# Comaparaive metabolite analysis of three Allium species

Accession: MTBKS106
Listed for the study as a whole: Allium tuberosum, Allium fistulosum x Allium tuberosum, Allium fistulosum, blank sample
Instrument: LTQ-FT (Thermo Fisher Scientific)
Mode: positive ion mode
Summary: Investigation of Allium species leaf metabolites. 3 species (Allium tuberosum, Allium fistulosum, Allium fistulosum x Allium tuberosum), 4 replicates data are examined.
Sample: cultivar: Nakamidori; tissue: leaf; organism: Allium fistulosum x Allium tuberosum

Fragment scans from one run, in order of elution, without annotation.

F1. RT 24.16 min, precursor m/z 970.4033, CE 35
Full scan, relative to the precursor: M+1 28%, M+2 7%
<mz>613.203 614.325 645.159 775.237 776.243 807.222 808.225 919.242 937.221 938.253</mz>
<intensity>40 18 39 95 35 100 41 11 96 55</intensity>

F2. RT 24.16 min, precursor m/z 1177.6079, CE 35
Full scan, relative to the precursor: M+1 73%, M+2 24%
<mz>577.590 711.664 830.703 853.091 989.212 992.671 997.417 1016.147 1090.956 1091.618</mz>
<intensity>48 65 70 91 59 53 40 100 44 94</intensity>

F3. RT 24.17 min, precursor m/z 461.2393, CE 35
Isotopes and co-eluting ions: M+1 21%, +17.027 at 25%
<mz>177.229 195.143 213.185 231.076 248.997 407.118 425.080 430.107 442.179 442.940</mz>
<intensity>100 56 97 10 34 9 13 7 14 75</intensity>

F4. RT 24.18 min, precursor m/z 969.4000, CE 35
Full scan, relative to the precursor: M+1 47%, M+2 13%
<mz>613.221 645.189 652.276 684.244 757.153 775.185 807.146 814.237 919.345 937.213</mz>
<intensity>46 33 7 7 7 93 96 11 8 100</intensity>

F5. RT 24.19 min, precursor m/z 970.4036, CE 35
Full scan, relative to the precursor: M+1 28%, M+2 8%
<mz>613.227 614.305 645.181 646.269 775.167 776.287 807.206 808.235 937.119 938.328</mz>
<intensity>23 25 15 18 37 68 28 66 22 100</intensity>

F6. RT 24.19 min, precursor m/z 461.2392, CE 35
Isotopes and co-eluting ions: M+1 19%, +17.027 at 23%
<mz>149.035 177.209 195.169 213.078 231.083 248.943 407.291 425.043 442.380 443.072</mz>
<intensity>3 88 54 100 12 31 8 12 12 55</intensity>

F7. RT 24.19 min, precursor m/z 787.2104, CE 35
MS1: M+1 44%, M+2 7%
<mz>287.096 339.151 449.192 624.410 625.399 706.246 739.277 768.290 769.185 770.983</mz>
<intensity>63 92 69 100 50 26 28 93 44 25</intensity>

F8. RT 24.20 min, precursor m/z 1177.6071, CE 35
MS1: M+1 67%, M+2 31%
<mz>699.243 780.293 965.397 1131.231 1154.962</mz>
<intensity>86 64 100 21 25</intensity>

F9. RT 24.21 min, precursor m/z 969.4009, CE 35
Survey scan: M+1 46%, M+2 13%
<mz>613.187 645.199 652.282 684.190 775.196 807.145 814.253 901.271 919.253 937.240</mz>
<intensity>48 31 7 5 93 93 10 7 7 100</intensity>

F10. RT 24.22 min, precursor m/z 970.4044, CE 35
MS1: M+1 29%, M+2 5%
<mz>613.184 614.196 645.124 646.270 775.232 776.251 807.221 808.284 937.252 938.329</mz>
<intensity>46 27 41 14 93 49 95 47 100 57</intensity>

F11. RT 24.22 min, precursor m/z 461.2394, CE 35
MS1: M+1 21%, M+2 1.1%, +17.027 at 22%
<mz>177.136 195.156 213.186 231.013 248.860 407.234 424.702 425.345 442.385 443.002</mz>
<intensity>100 57 88 11 32 11 7 8 20 54</intensity>

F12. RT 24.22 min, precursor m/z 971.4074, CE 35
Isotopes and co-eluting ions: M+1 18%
<mz>614.249 615.134 647.219 775.168 776.377 777.316 808.254 809.268 938.332 939.330</mz>
<intensity>18 24 17 15 35 69 26 75 17 100</intensity>

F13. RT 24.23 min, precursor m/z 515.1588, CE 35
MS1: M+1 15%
<mz>267.190 309.115 411.137 429.207 471.108</mz>
<intensity>8 4 3 19 100</intensity>

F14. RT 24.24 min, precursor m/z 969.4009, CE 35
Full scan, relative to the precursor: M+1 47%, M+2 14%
<mz>613.133 645.248 652.227 684.232 775.262 807.215 814.262 901.203 919.270 937.240</mz>
<intensity>49 35 6 8 95 89 9 7 8 100</intensity>

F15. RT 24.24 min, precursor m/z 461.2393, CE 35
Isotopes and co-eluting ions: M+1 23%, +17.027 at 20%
<mz>177.212 193.081 213.116 231.035 248.990 389.214 401.056 407.042 424.975 442.818</mz>
<intensity>84 5 100 8 38 5 4 4 13 82</intensity>

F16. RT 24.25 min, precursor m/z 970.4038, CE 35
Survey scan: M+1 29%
<mz>613.210 614.328 645.123 646.268 775.216 776.274 807.200 808.339 937.233 938.240</mz>
<intensity>51 21 37 15 97 45 99 48 100 61</intensity>

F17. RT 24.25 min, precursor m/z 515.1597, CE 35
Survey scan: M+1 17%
<mz>267.142 309.260 411.213 429.214 471.115</mz>
<intensity>8 4 3 19 100</intensity>

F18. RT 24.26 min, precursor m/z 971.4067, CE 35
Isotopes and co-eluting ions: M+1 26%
<mz>614.253 646.213 775.327 776.253 777.294 807.471 808.256 809.279 938.187 939.271</mz>
<intensity>34 27 18 69 66 19 57 68 85 100</intensity>

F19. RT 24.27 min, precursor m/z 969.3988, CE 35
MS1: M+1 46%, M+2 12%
<mz>613.173 645.230 652.219 684.257 757.278 775.215 807.263 814.285 919.161 937.276</mz>
<intensity>44 31 6 7 7 98 95 11 8 100</intensity>

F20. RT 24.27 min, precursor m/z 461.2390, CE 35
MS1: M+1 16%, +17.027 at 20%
<mz>195.048 213.051 231.048 249.118 399.067 407.153 416.959 424.981 442.253 443.093</mz>
<intensity>46 100 11 24 8 5 5 11 7 55</intensity>

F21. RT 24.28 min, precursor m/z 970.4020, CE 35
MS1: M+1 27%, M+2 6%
<mz>613.190 614.293 645.114 646.149 775.216 776.222 807.185 808.332 937.257 938.347</mz>
<intensity>41 16 37 11 83 31 100 28 99 39</intensity>

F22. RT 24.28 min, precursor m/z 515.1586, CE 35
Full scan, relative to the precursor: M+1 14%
<mz>267.117 309.112 411.125 429.187 471.116 497.134</mz>
<intensity>9 4 3 23 100 2</intensity>

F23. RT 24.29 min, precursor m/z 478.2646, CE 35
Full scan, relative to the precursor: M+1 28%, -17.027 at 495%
<mz>177.224 211.777 230.244 388.059 396.707 446.756 450.057 460.199 461.056 461.998</mz>
<intensity>22 14 26 15 17 15 31 100 19 14</intensity>

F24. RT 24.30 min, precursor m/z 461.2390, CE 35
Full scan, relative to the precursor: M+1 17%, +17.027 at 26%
<mz>177.215 195.223 213.022 231.072 248.944 417.096 424.989 442.293 443.047 445.123</mz>
<intensity>98 42 96 7 30 10 12 8 100 8</intensity>

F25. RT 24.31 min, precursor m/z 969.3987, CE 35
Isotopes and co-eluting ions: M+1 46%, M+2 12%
<mz>613.134 645.240 652.163 775.211 807.149 814.200 901.317 919.264 936.493 937.208</mz>
<intensity>44 31 9 89 98 13 10 10 7 100</intensity>

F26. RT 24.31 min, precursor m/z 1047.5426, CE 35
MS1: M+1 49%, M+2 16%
<mz>397.396 415.358 439.140 577.100 723.162 739.290 882.775 883.854 884.685 885.335</mz>
<intensity>10 100 14 21 17 13 10 25 21 12</intensity>

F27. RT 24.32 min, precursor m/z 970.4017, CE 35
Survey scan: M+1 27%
<mz>613.207 614.231 645.187 646.296 775.188 776.301 807.201 808.190 937.369 938.339</mz>
<intensity>36 44 38 30 63 97 83 96 82 100</intensity>

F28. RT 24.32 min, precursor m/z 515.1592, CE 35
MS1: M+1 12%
<mz>265.163 267.090 309.076 327.058 411.208 429.127 471.133 496.922</mz>
<intensity>2 13 4 2 3 37 100 3</intensity>

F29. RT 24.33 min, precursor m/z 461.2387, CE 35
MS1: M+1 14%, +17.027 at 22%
<mz>177.203 195.060 213.185 248.956 417.157 425.397 428.046 430.074 442.905 444.905</mz>
<intensity>36 17 52 7 10 4 5 16 100 16</intensity>

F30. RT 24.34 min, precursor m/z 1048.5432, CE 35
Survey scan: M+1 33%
<mz>415.409 578.411 723.634 738.120 739.990 806.768 885.649 918.052 978.767 1026.730</mz>
<intensity>100 56 34 32 32 29 72 30 32 43</intensity>

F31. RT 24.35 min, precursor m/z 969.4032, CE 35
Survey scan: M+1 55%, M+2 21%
<mz>595.336 613.216 627.310 645.147 684.278 757.204 775.221 806.643 807.322 937.290</mz>
<intensity>27 37 23 34 8 14 63 31 74 100</intensity>

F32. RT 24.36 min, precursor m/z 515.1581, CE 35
<mz>265.163 267.120 309.128 411.119 429.103 471.087 497.057</mz>
<intensity>3 17 3 4 58 100 4</intensity>

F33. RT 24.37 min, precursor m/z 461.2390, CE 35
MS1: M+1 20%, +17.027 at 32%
<mz>177.182 195.132 213.010 248.972 331.989 416.992 428.012 430.124 442.935 445.010</mz>
<intensity>27 13 57 5 5 16 5 9 100 12</intensity>

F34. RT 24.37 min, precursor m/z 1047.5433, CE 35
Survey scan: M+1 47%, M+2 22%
<mz>397.243 415.308 540.812 577.422 687.091 831.368 845.134 884.069 884.843 1032.360</mz>
<intensity>35 63 28 80 29 20 23 83 32 100</intensity>

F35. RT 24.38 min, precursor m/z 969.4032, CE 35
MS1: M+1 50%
<mz>595.248 613.252 627.124 645.127 757.129 775.234 807.297 901.224 919.310 937.171</mz>
<intensity>62 36 71 46 28 80 96 13 14 100</intensity>

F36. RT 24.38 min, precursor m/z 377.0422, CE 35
<mz>307.967 309.074</mz>
<intensity>28 100</intensity>

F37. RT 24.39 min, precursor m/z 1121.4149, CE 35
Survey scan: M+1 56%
<mz>442.195 666.138 766.164 778.080 789.218 877.826 878.993 890.015 990.028 1098.623</mz>
<intensity>4 10 8 12 6 21 7 29 100 5</intensity>

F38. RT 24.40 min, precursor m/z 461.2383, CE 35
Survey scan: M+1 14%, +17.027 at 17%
<mz>195.168 213.061 331.980 414.021 417.068 425.274 427.990 429.941 442.892 444.998</mz>
<intensity>5 25 8 4 8 5 7 19 100 14</intensity>

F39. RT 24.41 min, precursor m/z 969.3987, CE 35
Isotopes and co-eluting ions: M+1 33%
<mz>567.149 595.232 613.130 627.241 645.255 757.236 775.281 789.072 807.273 937.135</mz>
<intensity>12 76 24 100 18 24 44 23 87 71</intensity>

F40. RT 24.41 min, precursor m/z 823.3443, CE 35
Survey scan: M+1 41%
<mz>538.126 643.291 661.194 699.656 700.343 773.087 790.532 791.265 804.606 805.286</mz>
<intensity>76 17 100 19 17 16 22 71 15 70</intensity>

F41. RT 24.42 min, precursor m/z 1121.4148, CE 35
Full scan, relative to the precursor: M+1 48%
<mz>765.568 778.084 790.181 877.941 889.926 959.190 964.582 970.010 989.974 1089.330</mz>
<intensity>3 12 3 22 29 11 3 4 100 5</intensity>

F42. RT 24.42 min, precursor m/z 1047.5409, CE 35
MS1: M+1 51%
<mz>339.370 415.187 415.801 830.148 837.585 853.266 885.136 925.482 1003.259 1029.643</mz>
<intensity>68 75 42 41 62 46 100 30 36 99</intensity>

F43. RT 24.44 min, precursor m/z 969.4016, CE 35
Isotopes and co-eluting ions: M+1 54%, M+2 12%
<mz>567.427 595.298 627.271 645.157 757.299 775.119 789.091 807.286 919.352 937.180</mz>
<intensity>13 100 93 25 26 43 27 88 14 77</intensity>

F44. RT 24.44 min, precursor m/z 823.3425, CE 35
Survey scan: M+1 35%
<mz>538.169 633.160 643.151 661.219 668.171 699.657 773.182 791.151 804.156 805.245</mz>
<intensity>75 13 25 93 16 14 36 67 13 100</intensity>

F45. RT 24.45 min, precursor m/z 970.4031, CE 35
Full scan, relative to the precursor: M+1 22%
<mz>595.098 596.243 627.226 628.192 758.097 776.191 807.244 808.138 937.137 938.218</mz>
<intensity>29 100 54 82 32 51 37 95 34 89</intensity>

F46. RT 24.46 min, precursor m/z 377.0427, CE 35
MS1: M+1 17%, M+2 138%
<mz>308.038 308.964</mz>
<intensity>38 100</intensity>

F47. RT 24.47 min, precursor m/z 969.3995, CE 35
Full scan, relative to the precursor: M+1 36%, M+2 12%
<mz>595.292 613.264 627.263 645.113 774.778 775.394 789.165 806.721 807.340 937.249</mz>
<intensity>100 17 67 29 18 28 38 19 88 69</intensity>

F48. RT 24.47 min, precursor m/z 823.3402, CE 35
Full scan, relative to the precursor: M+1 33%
<mz>506.190 538.126 611.241 643.213 661.208 700.198 773.257 791.140 804.321 805.131</mz>
<intensity>21 89 19 46 52 35 32 85 17 100</intensity>

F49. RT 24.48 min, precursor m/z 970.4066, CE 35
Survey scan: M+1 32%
<mz>594.815 596.127 627.342 628.242 776.253 790.205 808.237 902.050 938.166 944.383</mz>
<intensity>12 46 39 59 29 24 67 12 100 12</intensity>

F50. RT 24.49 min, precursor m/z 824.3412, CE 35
<mz>538.094 539.143 644.137 661.169 662.207 774.245 791.346 792.210 805.270 806.167</mz>
<intensity>36 57 37 34 52 20 45 67 44 100</intensity>

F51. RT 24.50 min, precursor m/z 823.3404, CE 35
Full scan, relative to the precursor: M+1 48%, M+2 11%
<mz>506.338 538.138 611.061 643.054 661.231 700.395 773.375 791.306 804.161 805.153</mz>
<intensity>16 70 17 23 38 17 23 53 18 100</intensity>

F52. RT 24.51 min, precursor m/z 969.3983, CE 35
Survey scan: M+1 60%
<mz>595.216 627.184 644.746 645.387 757.255 775.337 806.549 807.269 846.343 937.250</mz>
<intensity>62 74 37 50 38 85 55 67 30 100</intensity>

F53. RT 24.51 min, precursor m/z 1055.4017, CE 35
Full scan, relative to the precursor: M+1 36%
<mz>430.204 536.207 576.199 807.151 844.181 893.307 902.496 990.341 1020.012 1023.171</mz>
<intensity>33 50 30 60 46 58 32 39 34 100</intensity>

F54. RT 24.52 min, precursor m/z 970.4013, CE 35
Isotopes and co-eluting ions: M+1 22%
<mz>524.326 613.988 628.262 645.221 646.245 776.202 783.292 807.060 808.152 938.218</mz>
<intensity>23 25 21 34 33 25 22 35 84 100</intensity>

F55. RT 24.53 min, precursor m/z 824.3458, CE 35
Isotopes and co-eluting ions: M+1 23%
<mz>538.096 539.174 644.385 661.275 662.157 774.130 792.249 804.394 805.614 806.370</mz>
<intensity>41 52 20 19 47 30 48 19 78 100</intensity>

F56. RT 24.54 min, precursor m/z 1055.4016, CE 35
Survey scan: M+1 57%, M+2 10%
<mz>492.247 645.082 775.377 893.244 899.953 914.154 1005.471 1009.365 1027.354 1037.296</mz>
<intensity>30 36 35 100 54 39 82 32 54 53</intensity>

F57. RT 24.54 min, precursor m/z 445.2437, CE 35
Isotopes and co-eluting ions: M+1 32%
<mz>341.145 401.447 413.194 414.248 417.161 427.026 428.779 430.058 431.185 436.837</mz>
<intensity>14 30 16 15 20 79 100 31 23 13</intensity>

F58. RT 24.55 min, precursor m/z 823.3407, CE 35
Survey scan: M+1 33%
<mz>538.227 643.130 661.092 668.236 700.120 773.161 791.082 803.988 804.743 805.364</mz>
<intensity>66 36 83 18 26 58 84 18 54 100</intensity>

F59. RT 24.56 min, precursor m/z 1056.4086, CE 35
<mz>593.124 762.332 819.291 838.546 868.213 894.053 901.043 1006.131 1024.220 1038.401</mz>
<intensity>20 39 26 24 36 44 24 43 36 100</intensity>

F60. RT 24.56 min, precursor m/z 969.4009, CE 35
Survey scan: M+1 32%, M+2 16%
<mz>522.751 595.314 627.322 645.272 686.402 775.178 806.953 815.222 936.878 951.330</mz>
<intensity>28 26 19 55 20 24 100 31 25 28</intensity>
